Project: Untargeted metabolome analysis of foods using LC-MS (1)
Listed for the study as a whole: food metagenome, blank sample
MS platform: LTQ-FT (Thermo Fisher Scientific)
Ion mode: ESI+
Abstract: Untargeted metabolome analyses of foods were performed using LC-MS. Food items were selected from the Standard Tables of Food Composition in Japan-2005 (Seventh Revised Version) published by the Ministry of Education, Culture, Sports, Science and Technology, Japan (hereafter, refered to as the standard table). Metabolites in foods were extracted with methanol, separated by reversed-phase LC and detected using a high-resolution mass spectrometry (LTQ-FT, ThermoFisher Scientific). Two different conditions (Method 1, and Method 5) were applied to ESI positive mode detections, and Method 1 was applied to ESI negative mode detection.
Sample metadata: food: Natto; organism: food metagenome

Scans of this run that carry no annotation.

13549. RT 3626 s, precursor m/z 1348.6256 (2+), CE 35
Top, 50-100%: 1984.899, 1993.383 | High, 15-50%: 1851.324, 1910.555, 1922.020, 1937.581, 1971.983, 1974.365, 1987.235, 1990.346 | Mid, 4-15%: 1778.975, 1875.703, 1915.190, 1932.187, 1940.776, 1943.590, 1964.456, 1995.014

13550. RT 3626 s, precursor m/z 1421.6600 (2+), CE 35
Top, 50-100%: 1931.873, 1964.447 | High, 15-50%: 1938.932, 1943.420, 1951.438, 1982.511, 1995.201 | Mid, 4-15%: 1852.140, 1872.032, 1901.778, 1906.824, 1961.890, 1962.965, 1971.757, 1984.237, 1985.862, 1988.338, 1992.338

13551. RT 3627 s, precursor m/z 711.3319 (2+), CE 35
Top, 50-100%: 612.157, 628.230, 667.536, 673.522, 692.881, 693.810, 866.551, 909.003 | High, 15-50%: 467.442, 482.080, 624.735, 629.496, 675.783, 685.793, 724.232, 794.368, 883.739, 912.299

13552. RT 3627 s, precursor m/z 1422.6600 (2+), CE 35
Top, 50-100%: 1959.151 | High, 15-50%: 1886.835, 1969.145, 1984.933, 1997.895, 1999.518 | Mid, 4-15%: 1786.155, 1962.927, 1966.413, 1979.358, 1985.698, 1986.443, 1998.885 | Low, 0-4%: 1794.818, 1832.668, 1921.106, 1988.452, 1994.528

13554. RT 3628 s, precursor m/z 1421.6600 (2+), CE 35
Top, 50-100%: 1979.788 | High, 15-50%: 1897.100, 1924.148, 1940.735, 1965.751, 1990.287, 1998.331 | Mid, 4-15%: 1808.717, 1863.107, 1867.786, 1913.485, 1915.425, 1929.890, 1936.073, 1948.836, 1959.153, 1974.458, 1991.131

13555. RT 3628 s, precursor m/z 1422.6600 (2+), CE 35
Top, 50-100%: 1960.931, 1962.231, 1980.570, 1998.690 | High, 15-50%: 1957.620, 1979.098, 1986.457, 1989.106, 1995.682 | Mid, 4-15%: 1864.136, 1885.573, 1908.533, 1915.972, 1920.171, 1973.367, 1974.056, 1983.721 | Low, 0-4%: 1879.786

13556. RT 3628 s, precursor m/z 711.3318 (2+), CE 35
Top, 50-100%: 612.339, 666.509, 673.920, 693.469, 854.424 | High, 15-50%: 595.852, 597.596, 638.396, 655.954, 664.494, 665.736, 683.382, 685.041, 754.594, 766.870, 774.117, 832.627, 1063.451

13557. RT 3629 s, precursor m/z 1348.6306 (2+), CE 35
Top, 50-100%: 1977.922, 1990.985 | High, 15-50%: 1928.081, 1931.398, 1956.822, 1958.383 | Mid, 4-15%: 1836.021, 1912.396, 1915.324, 1929.356, 1930.733, 1940.121, 1944.488, 1952.319, 1963.895, 1964.855, 1975.031, 1989.408

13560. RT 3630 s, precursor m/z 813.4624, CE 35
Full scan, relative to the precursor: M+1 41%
Top, 50-100%: 457.345, 615.317 | High, 15-50%: 421.451, 439.394, 597.509, 632.986 | Mid, 4-15%: 403.336, 579.349, 681.433 | Low, 0-4%: 285.204, 427.354, 433.407, 437.501, 455.270, 596.068, 695.559, 753.016, 797.090

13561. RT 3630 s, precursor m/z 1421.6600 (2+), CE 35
Top, 50-100%: 1873.410, 1952.628, 1958.755 | High, 15-50%: 1812.068, 1858.751, 1878.583, 1943.718, 1968.903, 1976.200, 1984.143, 1996.155 | Mid, 4-15%: 1769.478, 1915.027, 1960.169, 1975.338, 1977.697, 1988.075, 1995.412

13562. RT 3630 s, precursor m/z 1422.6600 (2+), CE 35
Top, 50-100%: 1900.423, 1933.046, 1936.543, 1969.580, 1990.356, 1991.163, 1995.287 | High, 15-50%: 1904.825, 1954.241, 1958.516, 1971.007, 1977.248, 1983.375, 1993.128 | Mid, 4-15%: 1871.504, 1898.866, 1961.200, 1999.300

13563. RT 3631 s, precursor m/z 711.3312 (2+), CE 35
Top, 50-100%: 645.693, 667.831, 692.832, 830.767, 966.107 | High, 15-50%: 541.400, 616.677, 622.395, 624.960, 661.156, 693.534, 697.323, 813.136, 882.704, 885.644, 944.672, 961.422, 975.717

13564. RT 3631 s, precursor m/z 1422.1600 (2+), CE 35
Top, 50-100%: 1843.673, 1898.757, 1937.513, 1942.784 | High, 15-50%: 1961.891, 1965.218, 1972.934, 1974.460, 1997.864, 1999.834 | Mid, 4-15%: 1810.290, 1949.386, 1958.384, 1969.413, 1980.362, 1985.217, 1986.757, 1996.954

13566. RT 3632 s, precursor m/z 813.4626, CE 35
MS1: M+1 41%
Top, 50-100%: 457.452, 615.322 | High, 15-50%: 421.342, 439.311, 597.356 | Mid, 4-15%: 437.246, 438.233, 456.792, 579.454, 632.506, 633.352 | Low, 0-4%: 381.057, 539.595, 561.371, 596.571, 651.293, 681.498, 762.976

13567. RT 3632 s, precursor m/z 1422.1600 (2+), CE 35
Top, 50-100%: 1877.667, 1955.260, 1957.475, 1985.574 | High, 15-50%: 1912.353, 1961.863, 1970.120, 1979.147, 1981.072, 1988.527, 1992.367, 1999.494 | Mid, 4-15%: 1737.427, 1810.239, 1878.780, 1917.057, 1929.446, 1973.944

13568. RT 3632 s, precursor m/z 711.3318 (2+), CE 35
Top, 50-100%: 627.500, 682.918, 693.508, 723.265, 942.963, 965.109, 1000.984 | High, 15-50%: 401.140, 566.392, 580.039, 598.230, 667.919, 683.808, 684.987, 702.497, 749.586, 792.173, 847.759

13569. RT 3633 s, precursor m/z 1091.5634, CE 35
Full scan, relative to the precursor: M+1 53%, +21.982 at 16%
Top, 50-100%: 829.463, 887.650, 959.508, 961.048, 1012.583, 1016.837 | High, 15-50%: 330.754, 639.440, 667.526, 801.498, 808.475, 847.562, 931.907, 948.344 | Mid, 4-15%: 310.018, 701.613, 976.895, 991.104

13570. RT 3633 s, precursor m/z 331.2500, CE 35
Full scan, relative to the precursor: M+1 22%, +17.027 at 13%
Top, 50-100%: 295.257, 313.181 | Mid, 4-15%: 168.907, 211.002, 277.225

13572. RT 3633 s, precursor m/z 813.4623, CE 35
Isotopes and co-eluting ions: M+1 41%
Top, 50-100%: 439.344, 457.350, 615.345 | High, 15-50%: 421.422, 597.483, 632.954 | Mid, 4-15%: 339.043, 579.238, 596.727, 651.470, 721.009 | Low, 0-4%: 474.704, 475.502, 537.363, 667.804, 695.770, 729.596, 738.393

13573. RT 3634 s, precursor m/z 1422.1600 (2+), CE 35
Top, 50-100%: 1992.943 | High, 15-50%: 1825.211, 1980.150, 1981.422 | Mid, 4-15%: 1843.386, 1892.633, 1925.450, 1937.364, 1962.380, 1965.512, 1967.860, 1971.639, 1972.985, 1975.899, 1987.684, 1989.837, 1996.350 | Low, 0-4%: 1808.003

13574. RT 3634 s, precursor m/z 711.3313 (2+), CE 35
Top, 50-100%: 544.619, 580.422, 635.462, 693.593, 891.361, 901.392, 966.670 | High, 15-50%: 261.193, 491.967, 608.604, 621.300, 637.400, 668.098, 671.448, 784.414, 813.647, 954.065, 991.641

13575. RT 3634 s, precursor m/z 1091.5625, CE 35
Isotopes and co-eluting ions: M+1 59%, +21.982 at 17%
Top, 50-100%: 871.193, 958.033, 1065.137, 1073.090 | High, 15-50%: 340.071, 540.485, 653.330, 669.847, 777.541, 808.168, 862.243, 865.641, 960.256, 972.927, 976.903, 978.951, 994.432, 1035.407

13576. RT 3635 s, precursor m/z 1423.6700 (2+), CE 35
Top, 50-100%: 1943.374, 1954.257, 1965.859, 1984.763 | High, 15-50%: 1741.359, 1821.103, 1828.427, 1892.014, 1937.271, 1941.621, 1951.052, 1956.791, 1968.134, 1968.792, 1977.485, 1989.598, 1991.404 | Mid, 4-15%: 1894.733

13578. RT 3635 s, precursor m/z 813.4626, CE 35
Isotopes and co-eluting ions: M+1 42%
Top, 50-100%: 440.306, 457.378, 458.436, 615.225, 616.413 | High, 15-50%: 422.489, 439.334, 598.466, 633.388, 736.115, 769.828, 778.549 | Mid, 4-15%: 552.266, 597.425, 696.344, 723.571, 753.891, 796.542

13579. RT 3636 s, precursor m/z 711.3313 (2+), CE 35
Top, 50-100%: 580.015, 596.257, 693.194, 699.148, 795.758 | High, 15-50%: 532.894, 563.279, 619.258, 651.722, 667.603, 688.222, 690.901, 832.116, 836.235, 843.310, 873.423, 878.946, 935.497

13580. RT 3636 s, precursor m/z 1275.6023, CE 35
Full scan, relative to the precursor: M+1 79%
Top, 50-100%: 649.412, 764.301, 829.517, 1072.497, 1185.542, 1199.982, 1256.806, 1257.818, 1258.922, 1263.191, 1266.140 | High, 15-50%: 532.173, 786.619, 950.351, 983.255, 1035.699, 1109.631, 1169.441

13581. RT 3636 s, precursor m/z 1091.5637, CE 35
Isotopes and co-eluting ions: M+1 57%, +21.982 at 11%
Top, 50-100%: 573.123, 657.846, 799.633, 800.532, 871.414, 887.277, 945.644, 992.029, 1011.644, 1051.498, 1072.986, 1073.725 | High, 15-50%: 454.009, 613.511, 763.148, 844.901, 909.623, 938.594

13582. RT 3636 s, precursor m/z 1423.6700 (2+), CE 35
Top, 50-100%: 1870.790, 1916.666, 1923.926, 1935.582, 1986.533, 1995.748 | High, 15-50%: 1872.187, 1875.875, 1944.831, 1947.893, 1951.205, 1968.045, 1971.663, 1975.383, 1985.387, 1991.426, 1996.601 | Mid, 4-15%: 1979.206

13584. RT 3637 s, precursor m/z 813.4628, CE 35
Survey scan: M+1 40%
Top, 50-100%: 439.267, 457.288, 458.360, 615.462, 616.333 | High, 15-50%: 421.240, 422.496, 440.396, 597.540, 598.346, 633.332, 634.405, 795.867 | Mid, 4-15%: 230.182, 400.223, 725.384, 727.453, 796.564

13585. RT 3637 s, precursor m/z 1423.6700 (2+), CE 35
Top, 50-100%: 1919.766, 1956.141, 1981.698, 1991.145 | High, 15-50%: 1958.064, 1966.421, 1972.764, 1976.883, 1979.018, 1980.095, 1986.529 | Mid, 4-15%: 1813.718, 1892.911, 1971.741, 1983.815, 1985.661, 1988.213, 1989.156

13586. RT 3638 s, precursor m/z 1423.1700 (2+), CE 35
Top, 50-100%: 1954.370 | High, 15-50%: 1912.537, 1933.167, 1965.080, 1967.091, 1976.312, 1978.534 | Mid, 4-15%: 1878.178, 1918.317, 1922.682, 1943.770, 1957.668, 1977.852, 1980.449, 1984.665, 1990.522, 1997.729, 1998.509

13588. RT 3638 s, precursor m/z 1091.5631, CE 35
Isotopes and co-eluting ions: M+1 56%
Top, 50-100%: 960.561, 1042.263 | High, 15-50%: 717.308, 915.735, 952.966 | Mid, 4-15%: 543.502, 800.765, 860.524, 973.477

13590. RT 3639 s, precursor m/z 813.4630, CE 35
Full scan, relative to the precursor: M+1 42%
Top, 50-100%: 439.299, 457.271, 615.289 | High, 15-50%: 421.323, 458.308, 597.311, 616.372, 633.217 | Mid, 4-15%: 422.514, 440.476, 527.144, 579.449, 580.491, 598.487, 634.239, 796.288 | Low, 0-4%: 652.274, 675.031

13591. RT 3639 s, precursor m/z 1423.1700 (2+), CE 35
Top, 50-100%: 1928.099 | High, 15-50%: 1885.142, 1942.172, 1986.075, 1990.950, 1998.275 | Mid, 4-15%: 1884.065, 1896.052, 1905.330, 1917.288, 1935.779, 1937.140, 1963.576, 1964.771, 1973.736, 1980.974, 1994.047 | Low, 0-4%: 1989.434

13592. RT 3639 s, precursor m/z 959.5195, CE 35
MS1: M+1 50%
Top, 50-100%: 829.476 | High, 15-50%: 716.535, 828.383, 830.659, 884.273, 942.708, 943.687, 949.331 | Mid, 4-15%: 413.206, 715.321, 730.672, 747.567, 753.047, 801.910, 888.629, 901.508, 916.485, 922.114

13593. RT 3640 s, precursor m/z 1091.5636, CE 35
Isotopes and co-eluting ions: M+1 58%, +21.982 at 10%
Top, 50-100%: 690.936, 866.454, 910.445, 915.486, 943.964, 952.839, 978.748, 1031.857, 1055.006, 1057.956 | High, 15-50%: 543.333, 683.802, 716.433, 882.503, 961.037, 961.667, 1017.645, 1048.307

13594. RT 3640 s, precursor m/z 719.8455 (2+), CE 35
Top, 50-100%: 701.715, 702.597, 849.300, 897.294, 914.968 | High, 15-50%: 224.262, 258.531, 457.634, 559.861, 607.561, 620.380, 623.077, 685.261, 686.672, 697.160, 700.208, 767.687, 991.983

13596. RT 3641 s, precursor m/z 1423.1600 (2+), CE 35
Top, 50-100%: 1948.432 | High, 15-50%: 1934.151, 1944.929, 1976.435 | Mid, 4-15%: 1829.054, 1880.310, 1914.621, 1938.626, 1944.191, 1952.456, 1971.995, 1973.986, 1980.845, 1987.531, 1996.074 | Low, 0-4%: 1772.099, 1883.432, 1932.163

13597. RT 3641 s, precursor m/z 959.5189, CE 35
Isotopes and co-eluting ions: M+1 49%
Top, 50-100%: 829.488 | High, 15-50%: 716.409, 828.312, 942.400, 943.471 | Mid, 4-15%: 471.320, 607.470, 665.109, 715.614, 720.354, 733.160, 787.446, 796.102, 830.490, 840.540, 861.480, 872.280, 928.433

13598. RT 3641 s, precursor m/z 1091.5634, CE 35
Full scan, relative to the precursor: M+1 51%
Top, 50-100%: 664.229, 882.036, 917.460, 957.491, 1045.675 | High, 15-50%: 625.129, 760.756, 839.736, 851.720, 888.436, 914.713, 980.294, 987.867, 1001.690 | Mid, 4-15%: 552.357, 561.491, 622.935, 812.327

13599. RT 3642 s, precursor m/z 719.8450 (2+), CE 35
Top, 50-100%: 477.332, 554.359, 603.421, 705.435, 757.824, 1021.797 | High, 15-50%: 262.289, 439.346, 454.436, 457.136, 470.559, 591.456, 606.356, 675.997, 702.571, 764.841, 1036.335, 1270.505

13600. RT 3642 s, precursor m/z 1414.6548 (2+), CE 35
Top, 50-100%: 1907.524, 1947.559, 1952.572, 1956.055, 1974.639, 1990.738 | High, 15-50%: 1836.788, 1901.578, 1915.515, 1921.305, 1931.901, 1938.842, 1943.984, 1946.808, 1966.597, 1977.597, 1979.593 | Mid, 4-15%: 1925.229

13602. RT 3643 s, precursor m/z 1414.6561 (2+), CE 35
Top, 50-100%: 1989.115 | High, 15-50%: 1841.104, 1916.279, 1922.642, 1941.598, 1955.623, 1957.226, 1971.020, 1976.461 | Mid, 4-15%: 1839.653, 1852.709, 1916.898, 1918.717, 1931.631, 1943.096, 1956.469, 1978.256, 1998.594

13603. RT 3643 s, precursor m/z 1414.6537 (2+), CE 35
Top, 50-100%: 1965.321, 1976.599, 1994.866 | High, 15-50%: 1808.645, 1893.933, 1967.600, 1987.075, 1990.282, 1999.106 | Mid, 4-15%: 1809.823, 1874.082, 1889.768, 1908.175, 1928.698, 1960.263, 1962.006, 1982.865, 1997.608

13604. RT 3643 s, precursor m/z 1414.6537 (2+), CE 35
Top, 50-100%: 1893.005, 1973.694, 1974.783, 1976.317, 1977.226, 1981.970, 1984.818 | High, 15-50%: 1910.517, 1936.052, 1941.829, 1944.059, 1967.697, 1987.764, 1995.742 | Mid, 4-15%: 1925.972, 1937.630, 1965.072, 1978.334

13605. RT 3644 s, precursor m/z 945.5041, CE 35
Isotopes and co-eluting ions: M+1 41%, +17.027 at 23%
Top, 50-100%: 678.864, 813.683, 831.259 | High, 15-50%: 634.260, 713.438, 718.738, 783.498, 795.529, 820.632, 884.815, 901.544, 928.173

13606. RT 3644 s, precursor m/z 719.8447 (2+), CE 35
Top, 50-100%: 287.255, 560.042, 663.023, 701.503, 858.572 | High, 15-50%: 517.287, 536.386, 545.664, 557.644, 572.322, 588.323, 612.777, 613.853, 629.573, 702.572, 705.814, 805.675, 898.881

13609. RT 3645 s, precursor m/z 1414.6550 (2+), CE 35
Top, 50-100%: 1974.167, 1986.652, 1991.087 | High, 15-50%: 1930.354, 1972.749, 1979.565 | Mid, 4-15%: 1828.329, 1862.435, 1893.261, 1942.897, 1947.596, 1962.473, 1968.947, 1977.976, 1980.835, 1987.516, 1991.951, 1995.817

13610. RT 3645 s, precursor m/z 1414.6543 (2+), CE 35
Top, 50-100%: 1986.636, 1996.193, 1997.374 | High, 15-50%: 1872.952, 1928.157, 1958.312, 1980.153, 1987.998, 1990.392, 1992.637 | Mid, 4-15%: 1848.436, 1860.520, 1927.051, 1952.786, 1961.457, 1966.571, 1970.031, 1993.427

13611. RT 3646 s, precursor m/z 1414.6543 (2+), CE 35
Top, 50-100%: 1978.105, 1985.162 | High, 15-50%: 1879.368, 1882.674, 1932.664, 1950.608, 1963.237, 1995.075, 1996.852 | Mid, 4-15%: 1908.845, 1924.742, 1931.667, 1953.993, 1962.205, 1967.500, 1980.656, 1982.007, 1998.792

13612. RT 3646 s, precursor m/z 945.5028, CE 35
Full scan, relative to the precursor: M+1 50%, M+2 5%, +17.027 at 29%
Top, 50-100%: 849.249, 859.396, 924.029 | High, 15-50%: 700.583, 927.407 | Mid, 4-15%: 687.463, 755.241

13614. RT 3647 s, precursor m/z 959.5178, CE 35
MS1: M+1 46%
Top, 50-100%: 715.494, 827.800, 828.679 | High, 15-50%: 418.204, 489.296, 602.658, 681.360, 747.441, 843.510, 857.495, 895.030, 899.487, 900.531, 905.762, 923.901, 926.241, 941.373, 942.659

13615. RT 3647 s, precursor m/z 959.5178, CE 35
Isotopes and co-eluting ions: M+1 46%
Top, 50-100%: 715.495, 716.605, 828.726, 829.589 | High, 15-50%: 437.367, 445.865, 616.409, 638.515, 645.462, 665.401, 702.506, 785.106, 801.504, 830.269, 899.737, 932.826, 942.072, 942.709

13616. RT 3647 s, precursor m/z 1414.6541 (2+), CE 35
Top, 50-100%: 1933.141, 1990.021, 1993.716, 1995.529 | High, 15-50%: 1868.518, 1899.519, 1904.713, 1913.536, 1920.835, 1925.149, 1950.303, 1963.868, 1984.893, 1988.923, 1992.052 | Mid, 4-15%: 1893.801, 1961.547, 1987.888

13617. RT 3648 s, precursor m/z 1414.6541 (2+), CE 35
Top, 50-100%: 1914.083, 1944.000 | High, 15-50%: 1867.069, 1910.172, 1917.994, 1934.637, 1967.083, 1968.720, 1976.104, 1979.082, 1980.882, 1988.275 | Mid, 4-15%: 1841.223, 1849.596, 1904.313, 1945.920, 1970.779, 1972.278

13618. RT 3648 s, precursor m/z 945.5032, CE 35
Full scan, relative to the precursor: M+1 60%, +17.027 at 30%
Top, 50-100%: 807.030, 887.985, 889.993, 923.117 | High, 15-50%: 439.295, 457.401, 526.295, 566.064, 683.517, 686.531, 761.664, 780.382, 829.578, 853.978, 865.429, 912.202, 928.663, 931.822

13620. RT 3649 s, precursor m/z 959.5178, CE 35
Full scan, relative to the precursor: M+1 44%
Top, 50-100%: 828.453 | High, 15-50%: 597.480, 604.574, 670.119, 715.167, 766.551, 810.649, 813.010, 825.785, 827.641, 839.318, 843.861, 940.778, 941.458 | Mid, 4-15%: 313.370, 503.160, 567.469, 773.440

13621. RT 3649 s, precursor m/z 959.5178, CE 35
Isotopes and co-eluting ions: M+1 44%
Top, 50-100%: 487.260, 828.481, 829.563, 871.379, 936.315, 942.497 | High, 15-50%: 514.363, 616.109, 622.189, 715.435, 728.684, 734.898, 813.112, 813.990, 824.851, 888.700, 922.161, 924.545

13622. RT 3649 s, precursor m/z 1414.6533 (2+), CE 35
Top, 50-100%: 1906.335, 1922.368, 1961.181 | High, 15-50%: 1881.047, 1882.183, 1902.243, 1944.005, 1951.746, 1956.156, 1970.212, 1975.496, 1982.935, 1990.440, 1996.370, 1998.203, 1999.418 | Mid, 4-15%: 1910.010, 1980.130

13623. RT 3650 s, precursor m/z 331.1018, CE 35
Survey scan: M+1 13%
Top, 50-100%: 168.908, 312.224 | High, 15-50%: 199.030, 285.215, 286.290, 287.011, 295.124, 302.905, 321.786 | Mid, 4-15%: 204.032, 207.139, 227.900, 262.954, 267.196, 270.867, 289.241, 299.223, 303.979

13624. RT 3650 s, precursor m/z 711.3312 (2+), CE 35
Top, 50-100%: 619.032, 693.419, 844.244, 905.401 | High, 15-50%: 300.204, 355.434, 399.221, 425.870, 589.440, 596.653, 601.389, 605.563, 668.316, 674.644, 694.791, 724.934, 758.885, 1128.795

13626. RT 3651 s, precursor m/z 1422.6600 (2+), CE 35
Top, 50-100%: 1918.227, 1977.443, 1985.511, 1993.781, 1995.114 | High, 15-50%: 1897.550, 1898.556, 1933.764, 1939.488, 1947.107, 1952.470, 1955.526, 1973.959 | Mid, 4-15%: 1922.277, 1924.799, 1930.448, 1931.511, 1989.518

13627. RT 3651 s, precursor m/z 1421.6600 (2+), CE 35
Top, 50-100%: 1955.885, 1963.289, 1999.404 | High, 15-50%: 1862.944, 1874.889, 1886.418, 1888.661, 1931.074, 1986.391 | Mid, 4-15%: 1870.927, 1933.219, 1943.100, 1958.301, 1960.692, 1965.448, 1980.048, 1992.641, 1994.128

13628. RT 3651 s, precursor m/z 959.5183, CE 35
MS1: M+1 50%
Top, 50-100%: 828.478 | High, 15-50%: 715.369, 850.629, 899.908 | Mid, 4-15%: 318.148, 595.423, 716.464, 756.475, 772.390, 783.350, 800.050, 802.305, 829.400, 849.632, 854.454, 889.981, 914.211, 934.385

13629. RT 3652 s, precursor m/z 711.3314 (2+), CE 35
Top, 50-100%: 482.836, 545.069, 579.525, 595.197, 603.047, 625.849, 635.163, 644.134, 646.532, 653.156, 661.397, 667.578, 672.456, 678.066, 692.632, 693.721, 701.861, 891.294

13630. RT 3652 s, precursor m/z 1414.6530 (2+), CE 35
Top, 50-100%: 1955.959, 1970.455, 1972.487, 1986.270, 1988.597 | High, 15-50%: 1892.512, 1966.344, 1968.336, 1987.800, 1991.801, 1994.045, 1998.451 | Mid, 4-15%: 1808.414, 1850.581, 1880.680, 1961.651, 1971.564, 1978.065

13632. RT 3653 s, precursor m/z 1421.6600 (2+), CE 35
Top, 50-100%: 1979.708, 1994.143 | High, 15-50%: 1945.799, 1968.994, 1973.855 | Mid, 4-15%: 1884.832, 1897.241, 1931.070, 1939.964, 1943.005, 1956.323, 1976.039, 1997.925 | Low, 0-4%: 1906.959, 1977.411, 1986.896, 1989.000, 1990.568

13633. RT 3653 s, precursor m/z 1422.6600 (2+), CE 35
Top, 50-100%: 1928.782, 1978.390, 1981.012 | High, 15-50%: 1901.375, 1946.309, 1948.149, 1950.872, 1960.662, 1968.572, 1970.879, 1973.146, 1979.377, 1987.769 | Mid, 4-15%: 1861.645, 1888.567, 1919.094, 1958.344, 1964.094

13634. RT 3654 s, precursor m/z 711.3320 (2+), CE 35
Top, 50-100%: 580.047, 629.599, 644.106, 692.574, 693.559, 784.455, 837.935, 866.519, 909.919 | High, 15-50%: 432.643, 594.179, 645.941, 677.587, 701.482, 829.302, 841.680, 991.358, 1182.194

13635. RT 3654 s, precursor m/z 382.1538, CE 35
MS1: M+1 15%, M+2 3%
Top, 50-100%: 250.121 | Mid, 4-15%: 182.102, 194.086 | Low, 0-4%: 364.327

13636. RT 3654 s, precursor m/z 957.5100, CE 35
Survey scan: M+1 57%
Top, 50-100%: 664.633, 757.057, 790.579, 924.956, 939.358 | High, 15-50%: 394.448, 400.467, 497.530, 693.323, 713.254, 726.216, 751.615, 754.420, 756.327, 792.203, 797.327, 843.474, 847.113

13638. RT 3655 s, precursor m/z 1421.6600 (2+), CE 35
Top, 50-100%: 1944.603, 1958.492, 1983.719, 1997.646 | High, 15-50%: 1887.168, 1928.741, 1941.426, 1965.491, 1975.366, 1985.756, 1986.758, 1999.897 | Mid, 4-15%: 1866.647, 1912.138, 1953.698, 1964.564, 1971.644, 1988.873

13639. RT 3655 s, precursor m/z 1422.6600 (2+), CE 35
Top, 50-100%: 1989.170, 1993.522 | High, 15-50%: 1939.900, 1949.350, 1977.848, 1981.633 | Mid, 4-15%: 1862.084, 1904.183, 1908.388, 1918.928, 1931.219, 1948.413, 1974.182, 1976.728, 1979.316, 1995.192, 1996.048, 1997.882

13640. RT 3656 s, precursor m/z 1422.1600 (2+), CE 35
Top, 50-100%: 1900.640, 1930.023, 1968.243, 1982.695, 1996.412, 1997.815 | High, 15-50%: 1857.270, 1941.961, 1975.950, 1985.445, 1991.261, 1995.278 | Mid, 4-15%: 1913.890, 1928.632, 1937.574, 1940.116, 1956.916, 1974.620
